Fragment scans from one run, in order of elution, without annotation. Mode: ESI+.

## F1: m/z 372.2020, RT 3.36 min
**VERY STRONG [50-100%]** 132.0850
**STRONG [20-50%]** 128.0742, 201.1443
**MEDIUM [5-20%]** 100.0784, 105.0733, 133.0876, 202.1475, 229.1395, 257.1360, 275.1459
**WEAK [0-5%]** 84.0842, 120.0829, 129.0774, 129.1048, 130.0690

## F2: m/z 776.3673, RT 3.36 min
**VERY STRONG [50-100%]** 203.1083, 340.1596, 411.1978
**STRONG [20-50%]** 136.0799, 383.2020
**MEDIUM [5-20%]** 169.1391, 187.0756, 197.1340, 204.1112, 225.1296, 229.1607, 230.1195, 245.1216, 341.1613, 360.2011, 366.1747, 384.2057, 412.2006, 459.2721, 460.2740, 546.2664, 574.2640, 774.3878
**WEAK [0-5%]** 159.0818, 211.1504, 326.2144, 413.2083, 439.2993

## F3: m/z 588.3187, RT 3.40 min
**VERY STRONG [50-100%]** 169.1385, 197.1342, 263.1498, 326.1797
**STRONG [20-50%]** 166.0906, 181.1017, 183.1544, 209.0975, 211.1499, 235.1623
**MEDIUM [5-20%]** 116.0745, 120.0836, 122.0751, 170.1420, 198.1364, 199.1133, 212.1526, 227.1080, 229.1602, 264.1529, 326.2153, 327.1817, 360.2121, 374.1795, 378.1759, 392.1916, 473.2980, 588.3194

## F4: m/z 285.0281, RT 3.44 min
**VERY STRONG [50-100%]** 108.0475, 156.0161
**STRONG [20-50%]** 92.0515
**MEDIUM [5-20%]** 109.0510, 130.0205
**WEAK [0-5%]** 84.0863, 93.0548, 95.0648, 110.0731, 116.0734, 120.0823, 132.0191, 138.0672, 157.0205, 178.1385, 195.0782, 223.1622

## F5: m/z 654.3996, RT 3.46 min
**VERY STRONG [50-100%]** 427.2667
**STRONG [20-50%]** 326.2151, 428.2695
**MEDIUM [5-20%]** 183.1539, 195.1178, 200.1451, 211.1496, 228.1401, 229.1608, 244.1352, 308.2045, 330.2108, 343.2059
**WEAK [0-5%]** 86.0995, 126.0580, 216.1041, 217.1376, 226.1241, 233.1550, 312.2006, 314.1777, 325.1948, 327.2191, 331.2134, 429.2700, 556.2913, 595.3347, 652.4183

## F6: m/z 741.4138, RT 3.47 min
**VERY STRONG [50-100%]** 230.1202, 741.4133
**STRONG [20-50%]** 155.0861, 183.1547, 245.1342, 337.2315, 365.2270, 415.2291, 484.3038, 512.2991
**MEDIUM [5-20%]** 211.1507, 217.1379, 228.1400, 229.1604, 231.1220, 252.1401, 265.1241, 302.1562, 314.1781, 326.2161, 338.2360, 366.2312, 399.2135, 439.3002, 485.3071, 513.3032, 594.3354, 724.3845

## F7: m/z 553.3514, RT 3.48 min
**VERY STRONG [50-100%]** 229.1625, 326.2178
**STRONG [20-50%]** 200.1458
**MEDIUM [5-20%]** 230.1650, 327.2204
**WEAK [0-5%]** 86.0990, 98.0629, 126.0590, 141.1073, 155.1235, 183.1183, 183.1554, 195.1195, 201.1467, 211.1491, 228.1405, 325.1960

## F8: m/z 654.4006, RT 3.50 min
**VERY STRONG [50-100%]** 343.2079, 427.2672
**STRONG [20-50%]** 183.1547, 211.1508, 226.1254, 229.1612, 244.1365, 326.2153, 330.2113, 652.4207
**MEDIUM [5-20%]** 126.0596, 169.1374, 197.1340, 198.1312, 200.1456, 201.1304, 216.1045, 228.1416, 229.1257, 246.1529, 308.2046, 314.1797, 326.1819, 344.2109, 428.2717, 442.2770, 556.2889, 595.3369

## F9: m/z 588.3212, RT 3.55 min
**VERY STRONG [50-100%]** 227.1096, 344.1916
**STRONG [20-50%]** 199.1142, 217.1407, 229.1252, 245.1347
**MEDIUM [5-20%]** 120.0842, 150.0712, 169.1387, 183.1186, 183.1540, 197.1340, 211.1520, 213.0941, 218.1421, 228.1114, 229.1618, 230.1243, 247.1358, 263.1545, 326.1805, 345.1944, 350.2148, 374.1780, 378.1761, 477.2082, 491.2634, 588.3201

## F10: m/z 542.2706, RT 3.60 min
**VERY STRONG [50-100%]** 215.1427
**STRONG [20-50%]** 200.1427
**MEDIUM [5-20%]** 86.0986, 126.0565, 126.0938, 141.1039, 155.1204, 167.1206, 169.1360, 183.1177, 183.1523, 187.1106, 195.1169, 201.1284, 211.1480, 212.1498, 215.1062, 216.1459, 228.1392, 229.1576, 230.1184, 294.1834, 308.2009, 391.2402, 409.2512, 426.2814, 537.3141
**WEAK [0-5%]** 365.2263

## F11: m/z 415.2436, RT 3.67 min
**VERY STRONG [50-100%]** 302.1571
**STRONG [20-50%]** 188.0755, 205.1023, 303.1593
**MEDIUM [5-20%]** 159.0953, 183.1536, 189.0772, 211.1498
**WEAK [0-5%]** 86.0990, 98.0666, 110.0732, 120.0832, 125.0738, 130.0690, 141.1027, 143.1212, 146.0653, 155.0843, 173.1325, 184.1584, 206.1057, 217.1381, 230.1186, 235.1217, 304.1595, 415.2421

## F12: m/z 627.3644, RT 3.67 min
**VERY STRONG [50-100%]** 229.1599, 383.2371
**STRONG [20-50%]** 155.0855, 217.1385, 245.1339, 286.1831, 627.3643
**MEDIUM [5-20%]** 183.1535, 230.1637, 244.1358, 252.1396, 270.1504, 287.1859, 337.2301, 365.2247, 384.2405, 399.2100, 530.3096
**WEAK [0-5%]** 120.0831, 127.0901, 211.1481, 218.1411, 240.1755, 246.1374, 302.1567, 385.2434, 512.2994, 531.3099

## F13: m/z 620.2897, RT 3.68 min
**VERY STRONG [50-100%]** 217.1391, 245.1346
**STRONG [20-50%]** 233.1008, 261.0968, 360.1992
**MEDIUM [5-20%]** 116.0728, 120.0836, 152.0842, 153.0830, 167.0856, 181.0761, 183.1539, 185.0956, 197.1343, 211.1490, 218.1416, 229.1589, 244.1350, 246.1360, 263.1441, 294.1635, 326.2159, 340.1395, 341.1889, 358.1513, 361.2038
**WEAK [0-5%]** 110.0744, 211.1109

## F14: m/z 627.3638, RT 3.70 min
**VERY STRONG [50-100%]** 229.1599, 383.2370
**STRONG [20-50%]** 155.0848, 217.1387, 286.1819, 384.2392, 627.3633
**MEDIUM [5-20%]** 120.0833, 127.0898, 183.1537, 230.1628, 245.1335, 252.1398, 270.1510, 287.1852, 337.2297, 365.2238, 399.2119, 530.3073
**WEAK [0-5%]** 156.0873, 169.1368, 218.1402, 240.1731, 244.1342, 326.2150, 385.2422, 512.3035, 531.3088

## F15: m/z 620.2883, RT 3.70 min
**VERY STRONG [50-100%]** 217.1388, 245.1332
**STRONG [20-50%]** 153.0807, 181.0762, 183.1529, 211.1492, 233.1006, 261.0958, 263.1445, 294.1613, 341.1882, 360.1994
**MEDIUM [5-20%]** 110.0736, 116.0733, 120.0832, 167.0863, 185.0969, 215.1433, 218.1414, 223.1602, 229.1594, 244.1343, 246.1363, 249.1393, 251.1537, 326.2141, 342.1915, 358.1497

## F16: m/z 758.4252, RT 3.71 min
**VERY STRONG [50-100%]** 344.1897
**STRONG [20-50%]** 227.1077, 588.3151
**MEDIUM [5-20%]** 199.1124, 217.1387, 229.1232, 245.1326, 247.1350, 268.1709, 345.1921, 415.2418, 491.2588, 589.3185, 758.4243
**WEAK [0-5%]** 171.1163, 218.1418, 228.1106, 229.1579, 246.1362, 273.1652, 316.1725, 326.1773, 346.1936, 387.2478, 471.2331, 590.3177, 659.3520, 756.4068

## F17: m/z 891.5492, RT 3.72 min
**VERY STRONG [50-100%]** 326.2141, 453.2552, 566.3419, 891.5497
**STRONG [20-50%]** 229.1609, 327.2161, 538.3458, 567.3444
**MEDIUM [5-20%]** 183.1528, 211.1489, 226.1236, 339.2098, 340.1688, 425.2588, 454.2590, 539.3470, 549.3160, 550.3176, 568.3446, 663.3944
**WEAK [0-5%]** 101.0730, 195.1170, 230.1174, 244.1348, 408.2330, 440.2611, 521.3171, 664.3944

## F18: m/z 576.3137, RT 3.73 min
**VERY STRONG [50-100%]** 217.1231, 314.1778
**STRONG [20-50%]** 110.0739, 155.0939, 229.1591, 235.1221, 251.1543, 263.1429, 266.1322, 363.1834
**MEDIUM [5-20%]** 116.0717, 147.0815, 156.0794, 182.0540, 183.1555, 211.1505, 212.1091, 218.1292, 223.1595, 226.1221, 243.1763, 244.1367, 248.1173, 252.1538, 315.1697, 315.1781, 345.1752, 392.1843

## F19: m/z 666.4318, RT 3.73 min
**VERY STRONG [50-100%]** 211.1492, 226.1240, 357.2211
**STRONG [20-50%]** 183.1532, 229.1598, 326.2137, 358.2219, 666.4299
**MEDIUM [5-20%]** 169.1383, 197.1320, 198.1289, 212.1072, 212.1531, 215.1401, 217.1381, 227.1233, 242.1558, 243.1399, 244.1355, 260.1659, 308.2074, 310.2195, 339.2068, 340.1956, 359.2205, 456.2883, 553.3427, 554.3289

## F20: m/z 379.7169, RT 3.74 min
**VERY STRONG [50-100%]** 217.1388
**STRONG [20-50%]** 120.0834, 143.1212, 171.1161, 183.1173, 199.1125, 227.1086, 229.1231, 245.1330
**MEDIUM [5-20%]** 84.0471, 102.0562, 118.0889, 130.0519, 141.1057, 169.1014, 169.1378, 197.1327, 218.1416, 247.1365, 268.1718, 326.1816, 344.1910
**WEAK [0-5%]** 146.0995, 184.1196, 228.1099, 246.1367, 288.1750, 316.1740

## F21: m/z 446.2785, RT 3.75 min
**VERY STRONG [50-100%]** 226.1246, 229.1600, 340.1692
**STRONG [20-50%]** 183.1535, 198.1290, 211.1484, 326.2146, 425.2610
**MEDIUM [5-20%]** 86.0985, 101.0736, 115.0899, 120.0840, 154.1619, 166.0894, 181.0641, 199.1852, 200.1449, 227.1270, 228.1402, 230.1628, 243.1152, 312.1739, 323.1429, 327.2184, 339.2117, 341.1735, 408.2365, 436.2297

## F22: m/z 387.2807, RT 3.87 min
**VERY STRONG [50-100%]** 205.1360
**STRONG [20-50%]** 178.1243
**MEDIUM [5-20%]** 206.1388

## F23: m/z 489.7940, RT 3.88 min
**VERY STRONG [50-100%]** 226.1225, 229.1597
**STRONG [20-50%]** 173.1321, 326.2132, 340.1681
**MEDIUM [5-20%]** 84.0835, 86.0982, 115.0896, 116.0728, 134.0735, 183.1517, 195.1171, 198.1271, 200.1424, 206.0956, 213.1262, 227.1114, 230.1606, 243.1124, 247.1599, 275.1517, 323.1335, 327.2175, 341.1632, 408.2345, 425.2540, 453.2547, 454.2510

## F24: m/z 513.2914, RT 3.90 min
**VERY STRONG [50-100%]** 245.1178
**STRONG [20-50%]** 120.0822, 171.1509, 217.1355, 342.1840, 455.2688
**MEDIUM [5-20%]** 126.0565, 148.0618, 167.1192, 181.0996, 195.1145, 199.1467, 209.0942, 227.1035, 229.1569, 233.1656, 246.1214, 314.1877, 343.1883, 355.1639, 358.2151, 427.2733, 428.2762, 456.2735, 472.2956, 486.2729
**WEAK [0-5%]** 306.1496, 375.2422

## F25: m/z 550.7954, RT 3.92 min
**VERY STRONG [50-100%]** 230.1153
**STRONG [20-50%]** 136.0768, 155.0826, 183.1503, 217.1348, 235.1450, 337.2242, 365.2192
**MEDIUM [5-20%]** 120.0815, 133.0622, 211.1449, 213.0881, 229.1570, 231.1175, 240.1720, 245.1294, 252.1354, 263.1396, 338.2285, 342.2404, 399.2040, 439.2919
**WEAK [0-5%]** 116.0711, 184.1526, 218.1368, 224.1404, 261.1232, 308.1970

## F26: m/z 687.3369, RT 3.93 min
**VERY STRONG [50-100%]** 229.1558
**STRONG [20-50%]** 212.1040, 217.0832
**MEDIUM [5-20%]** 120.0800, 167.0819, 183.1497, 184.1074, 185.0926, 189.0875, 195.0784, 230.1587, 288.1196, 309.1478, 440.2510, 534.2218, 685.3689
**WEAK [0-5%]** 86.0973, 207.1122, 211.1439, 223.1572, 251.1512, 314.1509, 326.1725, 343.2014, 439.2914, 516.2136, 535.2233, 647.3038

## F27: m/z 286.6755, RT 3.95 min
**VERY STRONG [50-100%]** 120.0816
**STRONG [20-50%]** 98.0602, 169.1352, 197.1283
**MEDIUM [5-20%]** 86.0972, 103.0553, 121.0838, 126.0538, 132.1044, 151.1230, 167.1171, 174.1273, 180.1015, 195.1131, 198.1315, 217.1356, 218.1362, 245.1264
**WEAK [0-5%]** 85.0686, 91.0549, 110.0719, 127.0574, 132.0831, 157.0775, 170.1366, 181.1304, 214.0539, 279.1699

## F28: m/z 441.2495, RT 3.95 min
**VERY STRONG [50-100%]** 229.1562
**STRONG [20-50%]** 116.0702, 120.0816, 129.1006, 183.1485, 211.1425, 235.1152, 326.2067
**MEDIUM [5-20%]** 98.0587, 110.0707, 115.0551, 132.0803, 136.0726, 141.1018, 147.1109, 156.0768, 170.0635, 197.1291, 201.1248, 213.0903, 223.1525, 229.0992, 230.1576, 244.1648, 253.0835, 261.1162, 354.1649, 359.1758

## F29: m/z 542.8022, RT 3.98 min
**VERY STRONG [50-100%]** 263.1378, 360.1896
**STRONG [20-50%]** 169.1331, 197.1275, 230.1127, 296.1944
**MEDIUM [5-20%]** 116.0699, 119.0810, 166.0846, 167.0817, 171.1477, 195.0748, 195.1116, 199.1056, 202.1205, 212.1001, 213.0852, 229.1535, 231.1156, 264.1405, 280.1656, 298.1747, 313.1490, 331.1606, 361.1922, 395.2601, 397.2428, 496.3077

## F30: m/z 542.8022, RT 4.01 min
**VERY STRONG [50-100%]** 263.1369, 360.1896
**STRONG [20-50%]** 169.1323, 197.1264, 230.1120
**MEDIUM [5-20%]** 119.0797, 120.0813, 126.0536, 195.0760, 195.1118, 199.1066, 201.1224, 231.1148, 264.1395, 280.1606, 296.1941, 298.1747, 331.1588, 361.1923, 397.2418, 496.3061
**WEAK [0-5%]** 167.1158, 171.1474, 213.0853, 215.1336, 227.1745, 369.2468, 395.2621

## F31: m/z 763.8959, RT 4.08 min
**VERY STRONG [50-100%]** 244.1287
**STRONG [20-50%]** 245.1310
**MEDIUM [5-20%]** 136.0772, 147.0760, 183.1485, 211.1434, 217.1331, 229.1552, 235.1443, 263.1385, 326.2050, 337.2230, 360.1899, 365.2150, 609.3339, 656.3187, 657.3240
**WEAK [0-5%]** 155.0806, 197.1275, 227.1007, 252.1353, 261.1220, 300.1135, 395.1888, 413.2060, 577.2880, 581.3372, 610.3398

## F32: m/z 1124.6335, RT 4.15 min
**VERY STRONG [50-100%]** 781.4571, 926.4965, 927.5040, 1124.6381
**STRONG [20-50%]** 583.3234, 782.4611
**MEDIUM [5-20%]** 187.1048, 214.1228, 244.1285, 326.2059, 342.1865, 343.1818, 344.1819, 360.1899, 427.2685, 455.2659, 472.2374, 555.3284, 584.3260, 653.3984, 682.3818, 783.4629, 827.4359, 829.4406, 881.5344, 928.5063, 1007.5668, 1121.5344

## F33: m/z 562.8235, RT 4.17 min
**VERY STRONG [50-100%]** 120.0821, 129.1022, 171.1510, 183.1482, 195.1156, 199.1084, 217.1345, 227.1048, 229.1586, 230.1180, 245.1260, 342.1853, 455.2672
**STRONG [20-50%]** 125.0724, 169.1340, 187.1075, 199.1488, 209.0947, 243.1380, 247.1223, 326.1736, 332.1662, 341.1893, 344.1832, 358.2131, 360.1974, 473.2961, 555.3323

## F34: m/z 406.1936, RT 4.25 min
**VERY STRONG [50-100%]** 307.1264, 406.1937
**STRONG [20-50%]** 199.0898, 250.1338
**MEDIUM [5-20%]** 98.0593, 110.0716, 116.0695, 120.0807, 121.0834, 129.1034, 130.0639, 136.0807, 141.1026, 156.0762, 158.0623, 169.1339, 170.0558, 183.1146, 210.0704, 213.1076, 229.0996, 237.1213, 245.0952, 247.0774, 259.1077, 308.1293, 309.1344, 360.1487

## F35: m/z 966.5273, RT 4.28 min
**VERY STRONG [50-100%]** 360.1918
**STRONG [20-50%]** 361.1944
**MEDIUM [5-20%]** 263.1395, 409.2084, 459.2579, 508.2758, 509.2794, 607.3430
**WEAK [0-5%]** 169.1329, 268.2007, 296.1955, 310.1423, 362.1986, 381.2126, 410.2101, 480.2801, 608.3434

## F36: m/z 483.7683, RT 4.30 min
**VERY STRONG [50-100%]** 169.1333, 197.1285, 263.1403, 296.1976, 360.1909, 481.2582
**STRONG [20-50%]** 120.0803, 132.0825, 140.0722, 170.1354, 188.1441, 198.1300, 215.1405, 229.1341, 245.1653, 264.1436, 292.1281, 310.1401, 374.2055, 381.2108, 382.2112, 393.2498, 395.2646, 409.2094, 482.2663
**MEDIUM [5-20%]** 129.1021, 184.1381, 211.1411

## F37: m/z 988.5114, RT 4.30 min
**VERY STRONG [50-100%]** 988.5113
**MEDIUM [5-20%]** 360.1900, 986.5191
**WEAK [0-5%]** 116.0702, 120.0805, 130.0495, 211.1431, 215.1357, 229.0981, 229.1546, 230.1116, 232.0864, 235.1104, 244.1330, 245.1310, 326.2060, 327.2105, 361.1998, 473.2770, 474.2746, 480.2849, 601.3243, 609.3412, 944.4844, 945.4718, 984.4972, 985.5167, 985.9276

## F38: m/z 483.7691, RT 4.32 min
**VERY STRONG [50-100%]** 169.1350, 197.1288, 215.1396, 263.1391, 296.1981, 360.1906, 481.2607
**STRONG [20-50%]** 84.0464, 116.0688, 120.0800, 129.1031, 132.0791, 140.0688, 170.1389, 185.0925, 188.1396, 245.1227, 245.1670, 292.1266, 297.1984, 298.1396, 299.1247, 310.1405, 374.2153, 381.2125, 395.2640, 409.2088, 482.2673

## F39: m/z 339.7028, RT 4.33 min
**VERY STRONG [50-100%]** 212.1190
**STRONG [20-50%]** 185.1069
**MEDIUM [5-20%]** 116.0699, 166.0901, 169.0732, 183.0896, 185.0722, 195.0921, 197.1116, 213.1208, 223.0880, 226.1485, 240.1202, 244.1660, 280.1807, 325.2016
**WEAK [0-5%]** 110.0721, 126.0564, 136.0796, 139.1265, 144.0760, 156.0798, 168.0801, 170.0950, 186.1138, 205.0982, 209.1085, 329.1953

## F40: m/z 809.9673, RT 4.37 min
**VERY STRONG [50-100%]** 360.1929
**STRONG [20-50%]** 263.1403, 361.1954
**MEDIUM [5-20%]** 200.1399, 264.1415
**WEAK [0-5%]** 126.0552, 169.1345, 195.1143, 197.1283, 228.1349, 296.1972, 308.1975, 325.1898, 362.1993, 409.2465, 459.2606, 537.2988, 620.3410, 638.3497, 639.3542

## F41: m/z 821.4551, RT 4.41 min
**VERY STRONG [50-100%]** 360.1909
**STRONG [20-50%]** 200.1392, 263.1406, 361.1958, 707.3896, 707.8937, 708.3911
**MEDIUM [5-20%]** 86.0970, 129.1073, 183.1491, 211.1464, 213.0868, 215.1414, 228.1314, 229.1539, 252.1282, 264.1419, 325.1808, 326.2069, 337.2199, 365.2163, 427.2603, 659.8711, 708.9007, 709.3887, 715.8678, 793.4282, 794.4107

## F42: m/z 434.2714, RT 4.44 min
**VERY STRONG [50-100%]** 169.1337, 197.1295, 296.1975
**STRONG [20-50%]** 184.1376, 395.2648
**MEDIUM [5-20%]** 86.0971, 110.0716, 116.0742, 120.0813, 126.0589, 158.0962, 167.1180, 170.1379, 195.1142, 198.1339, 229.1564, 235.0717, 263.0849, 263.1429, 266.1298, 278.1871, 294.1833, 297.2000, 317.1360, 365.2619, 367.2675, 393.2520, 396.2685

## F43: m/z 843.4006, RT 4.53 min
**VERY STRONG [50-100%]** 843.4014
**MEDIUM [5-20%]** 116.0729, 211.1442, 244.1275, 263.1414, 344.1773, 771.4183
**WEAK [0-5%]** 136.0814, 184.0696, 215.1382, 217.0798, 217.1357, 227.0974, 227.1178, 229.1178, 230.1678, 243.1414, 245.1153, 306.1765, 326.2040, 360.1919, 445.2079, 453.2549, 551.2464, 595.3111, 772.4274, 819.8870, 840.4160

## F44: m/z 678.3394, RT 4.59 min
**VERY STRONG [50-100%]** 183.1492, 325.1429, 353.1370
**STRONG [20-50%]** 211.1449, 229.1551, 240.0512, 244.1299, 258.0611, 302.1349, 354.1386, 450.1952, 563.2754
**MEDIUM [5-20%]** 99.8911, 120.0809, 129.1026, 131.0826, 155.1508, 169.1349, 184.1508, 187.0947, 230.1152, 244.1698, 267.1188, 325.2728, 326.2057, 388.6739, 433.0972, 535.2762

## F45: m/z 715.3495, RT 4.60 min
**VERY STRONG [50-100%]** 229.1553, 473.2772
**STRONG [20-50%]** 170.0599, 215.0836, 239.1247, 267.1135, 326.2043, 376.2249
**MEDIUM [5-20%]** 120.0811, 129.1049, 164.0702, 173.1282, 183.1478, 201.1243, 217.1351, 227.1145, 230.1605, 241.1571, 245.1248, 255.1132, 268.1171, 365.2150, 373.1799, 387.2007, 414.1786, 474.2765, 512.1091, 514.2135

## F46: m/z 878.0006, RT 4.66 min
**VERY STRONG [50-100%]** 200.1403, 308.1993, 473.2773, 763.9426, 764.4334
**STRONG [20-50%]** 86.0982, 195.1118, 197.1306, 217.1404, 228.1356, 229.0962, 230.1115, 230.1576, 325.1935, 360.1936, 376.2260, 474.2798, 764.9370, 765.4395
**MEDIUM [5-20%]** 183.1142, 183.1523, 187.1113, 201.1395, 245.1296, 314.1841, 495.2599, 538.3113, 576.3344

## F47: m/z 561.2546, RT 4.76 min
**VERY STRONG [50-100%]** 392.1864, 394.1930, 430.1841, 441.2181, 441.7164, 525.2617, 525.7681, 561.2537
**STRONG [20-50%]** 107.0511, 116.0707, 129.1001, 229.1622, 235.1376, 245.1143, 272.1423, 310.1459, 333.1970, 345.6629, 360.1931, 394.6962, 407.6743, 475.7301, 476.7277, 479.7214, 498.7248, 512.2748, 517.2618, 526.2473

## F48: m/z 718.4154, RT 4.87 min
**VERY STRONG [50-100%]** 326.2067
**STRONG [20-50%]** 159.0941, 229.1566, 244.1235, 365.2187, 393.2156
**MEDIUM [5-20%]** 126.0563, 141.1027, 182.1007, 214.1242, 227.1068, 252.1355, 255.1132, 327.2111, 328.1104, 358.1797, 359.2941, 360.1910, 366.2161, 419.7315, 421.1500, 455.1145, 461.6803, 469.7307, 485.7582, 491.2635, 507.7583, 651.8421

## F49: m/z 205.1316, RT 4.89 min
**VERY STRONG [50-100%]** 105.0700
**STRONG [20-50%]** 103.0532, 106.0751, 143.0711
**MEDIUM [5-20%]** 77.0383, 78.0423, 79.0606, 84.9606, 97.9908, 99.9425, 101.0605, 103.0727, 109.0997, 118.0623, 118.0915, 119.0894, 122.0689, 128.9918, 131.9920, 133.0820, 144.0695, 146.0606, 148.0871, 149.0223, 163.0555, 167.9732, 174.9170, 181.0507

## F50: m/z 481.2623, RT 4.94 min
**VERY STRONG [50-100%]** 481.2615
**MEDIUM [5-20%]** 85.0742, 91.0558, 100.0439, 121.0826, 122.0667, 129.1027, 134.0600, 140.0849, 144.0797, 157.0792, 188.0739, 198.1226, 226.1225, 229.9446, 235.1161, 244.0349, 268.0102, 268.1231, 287.0351, 287.1162, 295.9948, 305.1270, 333.0873, 344.6648, 350.8813, 377.1867, 399.1832

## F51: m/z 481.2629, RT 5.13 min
**VERY STRONG [50-100%]** 481.2631
**MEDIUM [5-20%]** 89.0432, 129.1021, 130.0733, 135.0677, 144.0464, 155.1185, 172.0972, 183.1543, 187.0750, 188.0709, 199.1061, 229.0564, 237.2360, 241.0816, 254.1014, 267.1000, 288.1545, 326.2016, 332.1051, 337.1048, 339.0931, 351.1265, 374.9589, 392.6849, 412.0783, 415.0900, 440.2037

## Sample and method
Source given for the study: environmental samples
Mass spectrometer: maXis
Preparation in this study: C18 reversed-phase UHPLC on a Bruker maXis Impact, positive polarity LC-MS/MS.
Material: bacterial isolate
Setting: cave
Dataset: Cave Bacteria Metabolic Profiling
Keywords: Cave Bacteria
